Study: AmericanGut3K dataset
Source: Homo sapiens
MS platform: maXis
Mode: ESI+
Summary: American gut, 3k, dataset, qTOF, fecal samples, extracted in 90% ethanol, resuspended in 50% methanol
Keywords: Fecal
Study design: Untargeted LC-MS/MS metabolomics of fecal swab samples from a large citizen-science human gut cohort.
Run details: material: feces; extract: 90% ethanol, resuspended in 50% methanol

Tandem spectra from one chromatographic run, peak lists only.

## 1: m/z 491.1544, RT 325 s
Product m/z = 105.0313, 149.0588, 179.0002, 197.0107, 215.0226, 334.0964, 335.0973, 371.0793, 475.1062
Rel. Int. = 8, 18, 4, 6, 5, 100, 9, 4, 7

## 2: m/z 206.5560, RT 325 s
Product m/z = 95.0432, 105.0330, 106.0350, 117.0023, 133.0886, 134.9879, 149.0805, 149.1334, 161.9931, 165.1106, 165.9962, 178.9992, 195.0111, 195.0478, 197.0112, 198.0148, 201.9887, 204.0658
Rel. Int. = 7, 100, 22, 8, 10, 8, 7, 7, 7, 7, 7, 19, 7, 27, 38, 8, 9, 8

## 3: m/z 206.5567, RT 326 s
Product m/z = 77.0395, 105.0316, 106.0321, 118.9958, 121.0986, 129.0235, 159.0956, 160.9940, 168.9935, 178.9994, 189.1626, 195.0501, 196.1174, 196.9710, 197.0110, 198.0230, 200.9769, 204.0529
Rel. Int. = 7, 100, 7, 6, 5, 9, 7, 6, 5, 19, 5, 16, 7, 6, 27, 5, 6, 5

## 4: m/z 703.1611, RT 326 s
Product m/z = 149.0581, 160.9911, 179.0026, 197.0104, 215.0220, 267.0576, 285.0568, 342.0988, 387.2132, 389.0411, 390.0517, 391.0463, 407.0543, 408.0624, 409.0513, 410.0573, 425.0598, 703.1595
Rel. Int. = 11, 6, 7, 11, 8, 6, 8, 4, 5, 22, 4, 10, 100, 18, 51, 7, 5, 11

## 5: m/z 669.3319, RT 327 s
Product m/z = 179.0309, 208.0663, 213.1117, 231.0878, 337.1021, 337.2087, 338.1028, 338.2106, 353.0791, 354.0824, 355.0725, 355.2184, 373.2254, 374.2307, 391.2337, 392.2445, 667.4368, 669.3306
Rel. Int. = 7, 5, 5, 6, 20, 22, 17, 12, 35, 7, 10, 25, 100, 19, 27, 5, 5, 54

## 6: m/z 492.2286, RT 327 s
Product m/z = 105.0323, 149.0589, 160.9887, 179.0021, 215.0196, 334.0965, 335.1003, 371.0757, 475.1044, 476.1187
Rel. Int. = 10, 17, 6, 7, 5, 100, 11, 3, 8, 4

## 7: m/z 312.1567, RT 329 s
Product m/z = 105.0314, 112.0733, 113.0783, 123.1161, 135.0800, 141.0694, 141.0882, 149.0584, 169.0636, 189.1907, 197.0617, 199.0712, 227.0688, 258.1330, 269.9800, 270.1533, 293.2035, 312.1581
Rel. Int. = 12, 15, 4, 4, 4, 21, 8, 100, 17, 4, 6, 5, 39, 4, 4, 4, 10, 46

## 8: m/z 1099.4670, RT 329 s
Product m/z = 169.0982, 175.1157, 191.0842, 193.1090, 217.1039, 257.1231, 418.2299, 475.9759, 595.1971, 619.2858, 647.2769, 657.2555, 725.8300, 762.9423, 785.4714, 859.3648, 920.3993, 1039.4191
Rel. Int. = 73, 88, 60, 100, 52, 60, 63, 56, 58, 56, 65, 50, 63, 50, 54, 71, 56, 69

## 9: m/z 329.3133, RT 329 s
Product m/z = 85.0994, 91.0481, 105.0320, 116.9870, 119.0837, 131.0825, 148.9838, 149.0211, 149.0584, 198.1524, 268.2637, 269.2676, 315.1250, 327.2168, 329.3156
Rel. Int. = 3, 3, 6, 3, 4, 12, 4, 4, 100, 4, 69, 19, 4, 3, 18

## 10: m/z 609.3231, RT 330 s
Product m/z = 83.0846, 125.0951, 195.0932, 206.1221, 292.1891, 322.0391, 336.9569, 337.1029, 338.1037, 399.2282, 416.2359, 439.7792, 527.0888, 539.1633, 555.4036, 606.3220, 607.3295, 609.3295
Rel. Int. = 12, 12, 12, 9, 13, 10, 12, 74, 14, 10, 12, 9, 12, 10, 10, 33, 70, 100

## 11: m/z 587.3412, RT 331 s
Product m/z = 126.1023, 189.1078, 227.1251, 228.1326, 231.1259, 303.0919, 337.1038, 381.2186, 397.2252, 398.2314, 399.2346, 400.2377, 415.2380, 540.0214, 566.3170, 569.3353, 570.3416, 573.3671
Rel. Int. = 12, 12, 78, 22, 12, 11, 13, 13, 54, 19, 100, 21, 40, 14, 13, 36, 17, 16

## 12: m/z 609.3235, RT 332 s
Product m/z = 95.0486, 109.1029, 171.0880, 195.1006, 295.2376, 297.1284, 337.1091, 338.1083, 339.2461, 399.2376, 421.2169, 422.2208, 423.2028, 437.2209, 438.2236, 606.3080, 607.3297, 609.3246
Rel. Int. = 6, 5, 5, 9, 5, 6, 8, 5, 7, 7, 10, 7, 5, 19, 5, 14, 10, 100

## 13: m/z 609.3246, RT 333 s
Product m/z = 155.1065, 171.0951, 175.1471, 182.0846, 228.1390, 274.9413, 279.0227, 327.2337, 339.2430, 340.2504, 420.2196, 421.2243, 461.1802, 468.2544, 491.2566, 574.2160, 607.3096, 609.3223
Rel. Int. = 3, 3, 5, 4, 4, 3, 4, 4, 3, 4, 4, 15, 4, 7, 3, 3, 5, 100

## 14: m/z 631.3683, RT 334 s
Product m/z = 97.0630, 135.1114, 171.0981, 189.1105, 227.1259, 228.1279, 245.1380, 255.1578, 299.2561, 397.2246, 415.2365, 416.2335, 425.2555, 443.2623, 444.2662, 595.3508, 613.3550, 614.3613
Rel. Int. = 18, 14, 40, 44, 100, 32, 16, 48, 40, 55, 49, 17, 78, 52, 18, 39, 61, 18

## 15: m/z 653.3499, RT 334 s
Product m/z = 123.0773, 337.1036, 337.2335, 338.1077, 339.1101, 339.2515, 357.2540, 438.2189, 465.2420, 653.3552
Rel. Int. = 4, 100, 8, 20, 3, 18, 3, 3, 4, 46

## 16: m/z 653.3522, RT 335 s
Product m/z = 148.0897, 183.1018, 337.1037, 337.2281, 338.1056, 339.1081, 339.1554, 339.2037, 339.2538, 340.2552, 355.1982, 373.2270, 437.2072, 541.2994, 653.3527
Rel. Int. = 3, 4, 100, 7, 11, 4, 4, 5, 24, 4, 3, 7, 6, 3, 63

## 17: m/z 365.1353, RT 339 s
Product m/z = 97.0978, 99.0815, 115.1079, 131.0815, 145.0309, 179.0888, 187.0419, 192.0868, 195.0709, 208.9755, 209.0486, 239.0603, 241.0016, 302.2020, 328.2183, 342.7363, 363.1754, 365.1384
Rel. Int. = 8, 11, 8, 8, 7, 10, 9, 7, 13, 6, 9, 6, 6, 6, 10, 13, 6, 100

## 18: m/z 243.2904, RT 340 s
Product m/z = 85.1010, 105.0323, 136.9254, 193.1355, 209.1842, 219.9362, 226.1901, 243.2870
Rel. Int. = 58, 20, 24, 35, 33, 40, 39, 100

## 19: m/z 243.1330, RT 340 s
Product m/z = 85.0987, 131.9500, 161.0673, 180.0086, 191.1709, 243.1360
Rel. Int. = 12, 11, 11, 15, 12, 100

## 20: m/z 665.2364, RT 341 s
Product m/z = 109.0623, 287.1448, 303.0313, 335.1856, 337.1022, 337.1985, 337.2349, 338.0996, 343.0029, 349.1855, 350.0403, 351.1193, 352.1253, 369.2186, 449.3005, 454.2521, 606.8813, 663.3456
Rel. Int. = 9, 7, 8, 7, 80, 8, 13, 9, 7, 8, 12, 100, 7, 7, 7, 8, 7, 12

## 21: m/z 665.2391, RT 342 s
Product m/z = 125.0959, 238.1771, 267.1623, 276.9845, 283.1045, 328.8669, 337.1019, 351.1200, 352.1197, 373.2389, 389.1889, 502.2528, 557.0552, 589.1214, 606.5472, 623.4368, 662.3983, 663.3571
Rel. Int. = 9, 11, 8, 8, 15, 11, 45, 100, 37, 9, 9, 8, 9, 8, 14, 10, 8, 16

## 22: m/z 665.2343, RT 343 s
Product m/z = 231.1024, 254.2030, 258.0391, 269.0954, 317.2183, 335.1201, 335.2245, 337.0249, 337.1021, 338.1075, 341.1674, 351.1187, 352.1187, 353.1202, 403.2191, 521.3137, 539.3041, 663.3991
Rel. Int. = 9, 7, 6, 7, 10, 6, 10, 8, 58, 12, 6, 100, 9, 8, 9, 8, 6, 16

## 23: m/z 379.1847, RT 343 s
Product m/z = 91.0547, 99.0744, 133.0837, 169.9556, 217.8172, 284.1324, 305.1439, 306.1527, 320.1634, 323.1605, 332.1212, 339.1603, 343.2219, 350.7058, 361.2124, 377.1533, 377.2056, 379.1864
Rel. Int. = 5, 5, 11, 6, 5, 7, 6, 6, 5, 8, 5, 9, 5, 5, 4, 5, 7, 100

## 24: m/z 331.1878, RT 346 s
Product m/z = 135.0432, 149.0586, 150.0545, 158.0772, 163.0686, 163.0829, 168.1105, 175.1102, 184.8718, 225.0676, 268.2629, 269.2682, 289.1522, 293.0890, 308.1366, 308.9057, 329.3231, 331.1855
Rel. Int. = 19, 100, 10, 8, 9, 12, 8, 8, 10, 8, 87, 23, 11, 10, 11, 9, 21, 54

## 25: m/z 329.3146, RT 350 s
Product m/z = 81.0683, 91.0480, 110.0997, 125.0555, 147.1206, 153.0907, 211.2032, 257.1089, 267.1957, 268.1876, 268.2631, 269.2652, 277.1542, 293.2132, 297.1842, 300.9575, 327.2933, 329.3120
Rel. Int. = 8, 8, 6, 6, 7, 11, 8, 11, 8, 12, 87, 25, 7, 15, 7, 9, 8, 100

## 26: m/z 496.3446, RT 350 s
Product m/z = 104.1042, 111.0016, 134.9225, 138.0586, 141.1238, 153.8928, 184.0712, 189.1349, 214.1126, 312.1749, 312.8379, 314.2749, 331.1063, 353.1932, 442.9809, 463.2007, 478.3228, 496.3401
Rel. Int. = 47, 11, 10, 15, 12, 12, 93, 11, 18, 11, 13, 10, 11, 11, 10, 11, 15, 100

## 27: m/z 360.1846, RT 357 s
Product m/z = 105.0334, 163.0743, 164.0772
Rel. Int. = 18, 100, 12

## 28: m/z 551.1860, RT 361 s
Product m/z = 95.0511, 105.0314, 137.1276, 139.0297, 149.0581, 163.0763, 193.0852, 233.0811, 246.7761, 265.0886, 309.1645, 341.0975, 381.0505, 394.7122, 548.3536, 548.3925, 549.3426, 549.3873
Rel. Int. = 5, 6, 4, 5, 100, 18, 29, 4, 4, 4, 4, 6, 4, 4, 4, 5, 7, 4

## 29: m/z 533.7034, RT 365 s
Product m/z = 105.0304, 163.0765, 164.0768, 179.0015, 197.0120, 215.0227, 319.0461, 362.1274, 363.1323, 381.0944, 399.1124, 400.1074, 503.1395, 504.1439, 521.1414
Rel. Int. = 12, 17, 4, 5, 5, 8, 4, 100, 12, 4, 10, 3, 9, 7, 3

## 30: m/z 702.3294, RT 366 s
Product m/z = 163.0742, 164.0770, 343.1533, 344.1578, 360.1803, 365.1354
Rel. Int. = 61, 7, 22, 5, 5, 100

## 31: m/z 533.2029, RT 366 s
Product m/z = 105.0323, 163.0752, 215.0243, 301.1067, 362.1271, 363.1329, 364.1261, 381.0972, 399.1122, 503.1401, 521.1551
Rel. Int. = 9, 23, 4, 5, 100, 10, 4, 5, 9, 18, 10

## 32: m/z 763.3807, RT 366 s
Product m/z = 163.0724, 179.0013, 197.0125, 215.0184, 321.1406, 365.1343, 366.1406, 399.1145, 419.0723, 419.1829, 421.2321, 422.2322, 423.0815, 423.1170, 435.0875, 436.0903, 437.0873, 593.6661
Rel. Int. = 8, 5, 6, 6, 11, 98, 9, 11, 11, 15, 100, 21, 5, 6, 12, 9, 14, 4

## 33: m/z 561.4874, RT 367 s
Product m/z = 85.0992, 89.0574, 99.0804, 102.0677, 124.0768, 133.0849, 146.1005, 175.0897, 177.1092, 228.1259, 243.1519, 247.2085, 276.1596, 305.8681, 451.2267, 463.3733, 559.3846, 561.4900
Rel. Int. = 20, 10, 8, 7, 17, 9, 8, 7, 9, 10, 9, 9, 8, 10, 7, 7, 13, 100

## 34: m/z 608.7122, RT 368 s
Product m/z = 87.0420, 89.0587, 121.0629, 133.0830, 144.0786, 177.1095, 178.1130, 221.1385, 243.1544, 247.2028, 287.1463, 397.2146, 495.2522, 601.0481, 602.7069, 605.4196, 606.4260, 606.7172
Rel. Int. = 18, 100, 24, 72, 34, 40, 23, 34, 18, 19, 19, 19, 20, 33, 22, 37, 34, 47

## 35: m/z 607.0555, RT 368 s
Product m/z = 87.0418, 89.0577, 124.0807, 133.0834, 149.0893, 155.0974, 157.0825, 166.0901, 177.1119, 188.1054, 221.1388, 232.1320, 247.2058, 289.1877, 365.1376, 601.0552, 602.6872, 605.4068
Rel. Int. = 32, 60, 22, 100, 18, 30, 18, 18, 31, 19, 38, 17, 34, 24, 22, 18, 19, 25

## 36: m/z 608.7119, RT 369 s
Product m/z = 85.0997, 87.0418, 89.0582, 121.0648, 133.0842, 166.0893, 177.1105, 210.1155, 221.1350, 243.1491, 254.1433, 600.0756, 601.3719, 605.4180, 606.4252, 606.7269, 607.0583, 608.7100
Rel. Int. = 37, 63, 96, 40, 56, 53, 98, 42, 45, 43, 52, 42, 44, 62, 52, 47, 52, 100

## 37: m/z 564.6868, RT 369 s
Product m/z = 85.0973, 89.0587, 121.0621, 127.1463, 133.0844, 149.0927, 155.1014, 165.0907, 166.0887, 177.1096, 221.1365, 276.1537, 495.2527, 557.3568, 561.3951, 561.4844, 562.4000, 562.4910
Rel. Int. = 18, 78, 22, 21, 75, 16, 18, 25, 30, 39, 37, 19, 16, 16, 22, 100, 25, 65

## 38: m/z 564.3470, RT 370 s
Product m/z = 85.0990, 89.0582, 121.0636, 124.0799, 127.1450, 131.0689, 133.0849, 177.1112, 199.1269, 210.1194, 221.1374, 333.2113, 559.0074, 561.3984, 561.4870, 562.4005, 562.4920, 564.3474
Rel. Int. = 18, 55, 13, 13, 14, 16, 50, 34, 17, 12, 17, 12, 15, 19, 100, 19, 52, 33

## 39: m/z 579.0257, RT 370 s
Product m/z = 85.0991, 89.0574, 133.0845, 146.0902, 165.0904, 166.0902, 177.1105, 188.1020, 199.1206, 210.1163, 221.1388, 232.1312, 247.2067, 265.1596, 291.2296, 311.2008, 577.3456, 579.0280
Rel. Int. = 28, 54, 100, 28, 41, 40, 60, 23, 25, 24, 30, 36, 29, 31, 37, 25, 25, 55

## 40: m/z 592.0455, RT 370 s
Product m/z = 85.0995, 89.0584, 127.1459, 133.0864, 144.0763, 155.1047, 165.0911, 177.1105, 210.1174, 221.1397, 243.1464, 291.2305, 355.2278, 407.2047, 495.2652, 586.3680, 586.7182, 592.0532
Rel. Int. = 40, 99, 31, 100, 49, 29, 41, 87, 55, 25, 46, 36, 33, 30, 37, 29, 23, 37

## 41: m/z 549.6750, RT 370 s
Product m/z = 85.0994, 89.0588, 124.0800, 127.1463, 133.0838, 165.0896, 177.1119, 188.1003, 199.1301, 210.1161, 221.1356, 232.1304, 247.2064, 291.2329, 333.2153, 407.2064, 451.2302, 549.6712
Rel. Int. = 44, 100, 29, 37, 71, 27, 64, 43, 24, 26, 32, 36, 33, 33, 30, 26, 27, 41

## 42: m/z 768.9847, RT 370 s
Product m/z = 87.0409, 89.0579, 131.0699, 133.0854, 177.1099, 199.1301, 221.1373, 247.2062, 273.2192, 291.2299, 365.1282, 757.9915, 758.4937, 760.9779, 766.5071, 767.0137, 767.4346, 768.9867
Rel. Int. = 8, 37, 7, 44, 10, 8, 15, 21, 9, 13, 8, 16, 9, 9, 73, 62, 7, 100

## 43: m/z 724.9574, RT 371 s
Product m/z = 87.0412, 89.0579, 102.0663, 121.0640, 131.0695, 133.0838, 177.1099, 247.2049, 265.1653, 291.2311, 365.1367, 451.2309, 713.9703, 714.4681, 716.4354, 722.4802, 722.9838, 724.9627
Rel. Int. = 12, 40, 10, 13, 10, 36, 25, 25, 16, 20, 32, 15, 13, 13, 14, 43, 47, 100

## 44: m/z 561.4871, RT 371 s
Product m/z = 85.0984, 89.0581, 102.0669, 117.0888, 121.0647, 127.1457, 133.0836, 144.0740, 165.0922, 177.1107, 199.1260, 210.1186, 221.1357, 247.2049, 254.1467, 451.2230, 555.3818, 561.4896
Rel. Int. = 14, 35, 10, 7, 12, 10, 31, 8, 8, 16, 8, 12, 10, 10, 6, 8, 6, 100

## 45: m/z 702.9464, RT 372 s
Product m/z = 89.0570, 127.1451, 133.0840, 163.0728, 165.0878, 177.1098, 221.1388, 243.1529, 247.2076, 265.1679, 291.2326, 365.1363, 691.9503, 694.4348, 695.4273, 700.4727, 700.9737, 702.9441
Rel. Int. = 19, 9, 47, 8, 8, 24, 12, 13, 22, 11, 21, 74, 17, 14, 8, 53, 44, 100

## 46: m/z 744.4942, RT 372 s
Product m/z = 87.0436, 89.0571, 121.0663, 133.0845, 144.0748, 147.0780, 177.1110, 247.2065, 291.2312, 333.2134, 375.2571, 451.2309, 495.2444, 735.9869, 736.4933, 738.4604, 738.9774, 744.4995
Rel. Int. = 16, 50, 20, 100, 20, 10, 38, 47, 27, 10, 11, 16, 10, 19, 12, 30, 16, 72

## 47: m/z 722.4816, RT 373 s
Product m/z = 89.0583, 133.0853, 144.0791, 177.1100, 221.1390, 247.2050, 291.2341, 292.2321, 365.1371, 407.2075, 423.2010, 495.2595, 713.9617, 714.4729, 716.4501, 716.9507, 717.4474, 722.4814
Rel. Int. = 29, 35, 13, 36, 15, 28, 11, 8, 17, 13, 22, 7, 19, 13, 29, 8, 10, 100

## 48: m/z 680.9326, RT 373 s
Product m/z = 87.0414, 89.0574, 131.0713, 133.0848, 147.0802, 165.0888, 177.1111, 221.1374, 247.2056, 291.2347, 451.2306, 669.9366, 670.4449, 672.4222, 672.9240, 678.4553, 678.9575, 680.9332
Rel. Int. = 7, 16, 6, 23, 5, 5, 13, 11, 9, 7, 6, 8, 11, 18, 10, 38, 32, 100

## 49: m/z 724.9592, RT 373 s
Product m/z = 87.0429, 89.0585, 133.0839, 155.1001, 177.1125, 247.2066, 291.2314, 365.1395, 383.2059, 384.2067, 423.2000, 495.2595, 713.9636, 714.4648, 716.4541, 722.4805, 722.9783, 724.9620
Rel. Int. = 9, 27, 27, 11, 13, 13, 18, 18, 43, 9, 14, 10, 10, 13, 14, 52, 36, 100

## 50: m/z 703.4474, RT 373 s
Product m/z = 89.0568, 127.1471, 133.0846, 147.0773, 165.0908, 177.1102, 221.1388, 247.2014, 248.2095, 291.2288, 341.2655, 451.2284, 692.4597, 694.9375, 700.4672, 700.9714, 701.4720, 703.4482
Rel. Int. = 37, 13, 33, 11, 14, 33, 15, 23, 10, 21, 15, 12, 17, 19, 39, 76, 27, 100

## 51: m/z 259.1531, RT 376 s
Product m/z = 87.0040, 89.0632, 111.0090, 124.9912, 129.0170, 130.0206, 131.0818, 131.1631, 155.1012, 159.0087, 176.9839, 185.0787, 189.0859
Rel. Int. = 5, 8, 12, 4, 100, 7, 7, 4, 7, 3, 5, 27, 5

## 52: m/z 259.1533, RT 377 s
Product m/z = 111.0061, 128.9965, 129.0174, 130.0203, 147.0224, 185.0818, 186.0830, 194.0882, 198.9671, 203.0898, 210.1102, 231.1147, 259.1558
Rel. Int. = 5, 5, 100, 4, 4, 14, 11, 5, 7, 9, 8, 4, 6

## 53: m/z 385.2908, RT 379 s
Product m/z = 327.1389, 383.2040, 385.2935
Rel. Int. = 6, 100, 29

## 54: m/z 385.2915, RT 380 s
Product m/z = 327.1413, 383.2036, 385.2924
Rel. Int. = 4, 100, 72

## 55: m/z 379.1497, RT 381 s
Product m/z = 126.8691, 129.0177, 133.0831, 141.0692, 165.0838, 185.0809, 195.1235, 259.1542, 295.2383, 313.2521, 319.1721, 335.2843, 336.2882, 341.2066, 361.2228, 363.3107, 377.2355, 379.1521
Rel. Int. = 9, 14, 17, 6, 6, 10, 7, 32, 7, 6, 7, 7, 7, 15, 7, 74, 13, 100

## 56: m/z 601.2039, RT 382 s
Product m/z = 89.0574, 133.0862, 166.0863, 177.1093, 195.1209, 221.1409, 283.1772, 305.1856, 319.2229, 340.2166, 407.1918, 425.1303, 431.2041, 583.4459, 584.4432, 599.0215, 599.3920, 601.2051
Rel. Int. = 9, 12, 4, 13, 4, 6, 4, 5, 7, 4, 4, 4, 4, 14, 6, 5, 5, 100

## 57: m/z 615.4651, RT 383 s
Product m/z = 89.0580, 177.1101, 319.2238, 320.2278, 432.3525, 612.4637
Rel. Int. = 4, 5, 100, 20, 3, 5

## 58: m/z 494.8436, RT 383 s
Product m/z = 89.0584, 90.0643, 113.1296, 133.0855, 141.1248, 147.1080, 183.2099, 190.1255, 251.0467, 257.2456, 363.1686, 395.2288, 447.7578, 486.3275, 486.8526, 493.2723, 493.3022, 494.8448
Rel. Int. = 81, 19, 19, 100, 20, 22, 19, 27, 31, 25, 24, 20, 19, 34, 24, 34, 31, 24

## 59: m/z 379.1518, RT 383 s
Product m/z = 89.0542, 95.0826, 129.0179, 133.0849, 157.0108, 195.1187, 233.9646, 257.0719, 291.0434, 329.0017, 341.2079, 342.2160, 347.1711, 363.1486, 363.3136, 364.3125, 377.2573, 379.1511
Rel. Int. = 12, 7, 10, 14, 7, 15, 7, 11, 7, 9, 31, 8, 8, 9, 36, 15, 9, 100

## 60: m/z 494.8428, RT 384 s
Product m/z = 85.0992, 89.0584, 113.1335, 127.1442, 133.0863, 166.0892, 177.1096, 265.1625, 301.2243, 327.2037, 384.2365, 395.2259, 483.8489, 484.3513, 484.8577, 486.3261, 486.8235, 494.8429
Rel. Int. = 27, 100, 38, 25, 82, 44, 45, 40, 23, 21, 46, 42, 76, 32, 23, 75, 27, 42

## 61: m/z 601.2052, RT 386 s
Product m/z = 87.0433, 132.0979, 133.0839, 135.0875, 149.0601, 233.0771, 234.0878, 341.0937, 366.1371, 381.0935, 382.0955, 479.1576, 583.4362, 583.4602, 598.4140, 598.5028, 599.2195, 601.2032
Rel. Int. = 2, 1, 2, 1, 2, 9, 3, 2, 2, 9, 3, 2, 2, 3, 2, 2, 2, 100

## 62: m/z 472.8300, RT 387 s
Product m/z = 89.0582, 99.1153, 113.1337, 127.1466, 133.0842, 134.0811, 145.0121, 155.0982, 166.0872, 177.1094, 221.1360, 254.1362, 301.2250, 373.2139, 373.7157, 462.8492, 464.3249, 472.8307
Rel. Int. = 100, 43, 31, 27, 55, 15, 15, 21, 63, 53, 24, 22, 18, 59, 22, 14, 55, 28

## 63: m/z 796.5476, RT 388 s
Product m/z = 85.1015, 133.0837, 242.2829, 294.0535, 576.2985, 776.5208, 792.4814, 792.6129, 793.4866, 793.5280, 793.5941, 794.6099, 796.5468
Rel. Int. = 2, 4, 1, 1, 1, 2, 2, 5, 3, 2, 2, 2, 100

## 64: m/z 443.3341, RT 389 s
Product m/z = 85.1111, 89.0580, 144.0769, 166.0834, 177.1141, 184.0909, 188.1000, 189.0524, 215.1497, 243.1458, 294.2113, 294.9764, 333.1850, 352.1989, 371.2432, 433.2556, 441.3318, 443.3323
Rel. Int. = 2, 5, 2, 1, 3, 1, 3, 2, 1, 2, 2, 2, 2, 2, 1, 1, 1, 100

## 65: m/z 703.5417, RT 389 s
Product m/z = 85.0991, 89.0583, 99.1138, 111.1158, 113.1308, 117.0890, 127.1496, 133.0858, 134.0879, 177.1100, 183.2112, 221.1438, 222.1448, 265.1597, 309.1924, 685.5042, 686.5236, 703.5422
Rel. Int. = 10, 45, 14, 6, 7, 5, 6, 35, 12, 36, 4, 7, 5, 5, 4, 32, 19, 100

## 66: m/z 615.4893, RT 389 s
Product m/z = 85.1018, 89.0583, 99.1153, 111.1143, 113.1308, 133.0836, 134.0873, 163.1110, 177.1105, 221.1400, 319.2299, 327.2085, 371.2491, 415.2574, 597.4598, 598.4559, 599.4648, 615.4881
Rel. Int. = 14, 43, 11, 5, 9, 57, 5, 5, 45, 8, 6, 5, 6, 8, 81, 14, 5, 100

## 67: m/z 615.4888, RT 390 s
Product m/z = 85.0987, 87.0403, 89.0585, 90.0612, 99.1142, 113.1309, 127.1440, 133.0839, 177.1102, 221.1382, 309.1940, 315.2892, 415.2535, 553.4280, 597.4565, 598.4609, 599.4545, 615.4885
Rel. Int. = 12, 5, 45, 6, 10, 8, 9, 44, 26, 8, 7, 5, 17, 5, 66, 18, 5, 100

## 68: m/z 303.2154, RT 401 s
Product m/z = 89.0220, 90.0269, 145.0840, 146.0888, 173.0779, 201.1484
Rel. Int. = 100, 4, 89, 7, 4, 16

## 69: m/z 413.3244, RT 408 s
Product m/z = 95.0824, 119.0837, 135.0815, 137.1291, 173.1356, 177.1137, 185.1313, 203.1781, 206.1613, 229.1384, 241.1962, 287.2547, 355.2154, 395.3687, 396.3707, 411.3085, 411.3660, 413.3247
Rel. Int. = 5, 4, 3, 3, 3, 3, 3, 3, 3, 3, 3, 3, 3, 10, 11, 3, 4, 100

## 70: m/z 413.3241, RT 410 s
Product m/z = 99.0436, 131.0835, 147.1096, 173.1249, 177.1252, 185.1319, 189.1085, 196.1419, 229.1880, 242.1980, 255.2072, 273.2253, 341.3306, 344.9983, 352.1754, 395.3617, 396.3784, 413.3234
Rel. Int. = 3, 2, 4, 2, 5, 2, 3, 2, 3, 3, 3, 2, 2, 2, 2, 8, 2, 100

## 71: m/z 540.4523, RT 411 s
Product m/z = 85.0983, 86.0560, 89.0574, 133.0851, 253.8557, 271.0903, 283.1914, 307.1885, 327.2011, 328.2076, 373.7246, 497.2855, 508.3263, 523.4210, 524.4219, 525.3849, 537.2717, 538.3969
Rel. Int. = 20, 12, 70, 24, 11, 12, 12, 15, 33, 12, 18, 16, 11, 100, 39, 12, 14, 15

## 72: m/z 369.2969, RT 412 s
Product m/z = 109.0955, 125.0976, 183.1165, 239.1527, 273.0967, 310.3093, 319.9446, 321.2334, 324.3195, 367.2553, 369.2952
Rel. Int. = 5, 3, 6, 4, 3, 3, 3, 4, 4, 3, 100

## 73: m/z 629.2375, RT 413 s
Product m/z = 89.0574, 97.0981, 133.0912, 134.0892, 157.1212, 158.1437, 173.1348, 177.1068, 261.1090, 409.1273, 413.3691, 415.2485, 445.3707, 446.3838, 469.3216, 511.3508, 611.4720, 629.2352
Rel. Int. = 19, 10, 10, 10, 11, 10, 10, 10, 30, 13, 10, 13, 16, 10, 10, 10, 13, 100

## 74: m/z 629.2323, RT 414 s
Product m/z = 85.1046, 128.1576, 149.0565, 212.0916, 261.1090, 281.2555, 399.3610, 402.3428, 409.1204, 428.3649, 446.3695, 553.1189, 573.0424, 581.4432, 611.4741, 611.5266, 627.3921, 629.2349
Rel. Int. = 10, 14, 15, 10, 30, 13, 10, 10, 15, 10, 19, 9, 9, 10, 18, 15, 12, 100
